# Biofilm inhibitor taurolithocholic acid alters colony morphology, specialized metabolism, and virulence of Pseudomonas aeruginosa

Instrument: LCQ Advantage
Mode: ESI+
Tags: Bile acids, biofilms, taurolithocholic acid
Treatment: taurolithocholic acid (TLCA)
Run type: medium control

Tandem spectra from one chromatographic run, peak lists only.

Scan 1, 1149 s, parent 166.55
mz,intensity
74.84,16
106.68,7
119.81,81
133.52,57
134.61,100
137.90,4
139.09,13
147.53,8
148.79,54
150.87,9
152.58,54
166.86,20

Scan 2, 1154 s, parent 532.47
mz,intensity
225.34,31
246.60,23
255.52,63
351.05,22
375.89,49
390.66,23
413.23,47
418.79,26
427.14,83
463.88,13
485.21,37
497.04,35
499.50,52
513.97,54
515.08,79
517.38,22
523.77,100

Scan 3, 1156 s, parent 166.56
mz,intensity
74.70,11
119.91,75
120.87,13
121.64,13
132.75,7
134.57,95
136.44,14
138.82,8
147.83,10
148.84,46
151.58,29
152.52,100
156.74,12
165.02,5
166.56,28

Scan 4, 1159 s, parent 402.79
mz,intensity
268.50,7
272.70,14
328.55,100
356.68,4
360.63,13
384.37,4

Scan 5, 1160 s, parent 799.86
mz,intensity
521.45,17
617.12,28
620.30,30
636.18,16
652.08,100
685.03,45
689.81,45
690.79,23
720.82,28
732.48,17
735.56,43
742.48,100
753.52,5
762.40,36
764.93,50
771.09,47
788.25,16
789.81,29

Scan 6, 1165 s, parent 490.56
mz,intensity
164.48,17
248.43,16
249.32,14
254.38,45
266.55,70
324.28,10
326.05,13
378.61,92
390.14,30
399.94,44
409.27,29
410.25,65
419.37,22
425.72,100
471.28,28
472.32,31
473.80,20
477.25,17

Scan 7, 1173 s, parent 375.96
mz,intensity
323.08,14
340.99,33
357.26,4
358.02,100

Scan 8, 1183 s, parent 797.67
mz,intensity
424.32,70
683.39,69
707.11,52
722.03,100
738.00,17
769.03,82
770.09,43

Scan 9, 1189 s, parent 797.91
mz,intensity
251.46,41
574.27,20
682.98,100
737.15,61
745.45,22
766.71,11
779.59,26

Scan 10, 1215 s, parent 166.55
mz,intensity
82.85,10
92.98,16
94.77,9
119.89,100
120.86,7
133.57,30
134.67,74
147.28,3
148.11,9
148.80,58
150.73,11
152.12,8
166.67,21

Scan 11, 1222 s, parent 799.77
mz,intensity
404.47,18
440.35,11
562.94,48
568.95,6
684.17,5
704.14,4
731.88,21
770.46,20
782.01,37
782.63,7
784.93,13
796.66,10
799.84,100

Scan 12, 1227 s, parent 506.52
mz,intensity
257.97,16
309.60,24
343.95,12
380.37,49
382.61,36
403.97,22
450.63,25
459.94,24
487.94,25
496.41,100
506.44,24

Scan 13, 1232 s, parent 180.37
mz,intensity
122.76,29
147.56,11
162.72,100

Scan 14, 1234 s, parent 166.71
mz,intensity
100.70,8
119.96,32
120.78,9
134.63,100
136.58,3
138.91,5
142.70,9
148.86,45
152.39,44
164.80,16
166.66,20

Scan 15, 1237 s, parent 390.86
mz,intensity
148.90,100
162.87,4
166.64,59
180.61,5
259.71,3
260.43,18
278.66,69

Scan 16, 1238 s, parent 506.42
mz,intensity
348.20,42
353.09,12
429.06,63
445.02,39
449.09,17
453.11,27
459.35,100
478.94,5
488.00,21
491.91,35
492.67,33
496.19,14
503.57,71

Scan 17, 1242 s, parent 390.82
mz,intensity
112.72,4
148.89,100
162.88,3
166.64,54
180.63,5
260.32,17
277.63,4
278.65,78

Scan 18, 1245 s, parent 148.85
mz,intensity
115.95,6
116.55,100
129.77,4
134.45,29
148.51,23

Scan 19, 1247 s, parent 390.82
mz,intensity
148.88,100
162.97,4
166.61,53
180.60,4
260.34,18
277.89,5
278.65,74

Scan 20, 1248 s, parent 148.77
mz,intensity
115.44,5
116.55,100
129.95,8
134.33,33
148.60,38

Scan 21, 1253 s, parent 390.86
mz,intensity
112.66,5
148.88,100
162.97,4
166.61,45
258.88,3
260.40,18
278.64,69

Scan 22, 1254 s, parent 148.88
mz,intensity
115.71,5
116.58,100
117.62,5
120.74,3
133.46,7
134.50,18
148.63,21

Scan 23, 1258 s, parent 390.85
mz,intensity
148.90,100
166.65,46
180.71,6
259.92,6
260.57,9
278.67,71

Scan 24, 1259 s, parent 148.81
mz,intensity
116.52,100
129.70,5
133.72,5
134.47,17
148.70,17

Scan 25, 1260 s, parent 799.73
mz,intensity
248.91,47
443.78,47
472.98,20
584.36,96
685.32,33
718.99,6
753.01,39
755.33,59
767.91,100
772.21,28
781.16,48
781.95,21
799.62,33

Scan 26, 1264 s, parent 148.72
mz,intensity
84.82,8
116.51,100
117.45,4
129.66,14
134.31,34
148.65,29

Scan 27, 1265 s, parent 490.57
mz,intensity
266.62,24
350.53,18
370.14,13
377.55,19
378.66,100
382.11,17
395.28,11
396.43,30
408.55,11
410.21,33
433.16,21
433.77,13
438.53,23
443.86,11
444.77,13
476.42,28
481.26,38
490.84,46

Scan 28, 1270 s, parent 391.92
mz,intensity
112.55,5
148.88,100
162.90,8
166.66,49
259.71,5
260.44,29
277.89,7
278.65,87

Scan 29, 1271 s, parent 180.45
mz,intensity
122.89,4
148.67,21
152.76,12
162.68,100
164.97,21
180.76,17

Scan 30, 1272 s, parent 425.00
mz,intensity
360.75,26
369.82,19
388.98,17
392.79,5
396.83,10
406.71,14
409.65,42
410.58,21
425.20,100
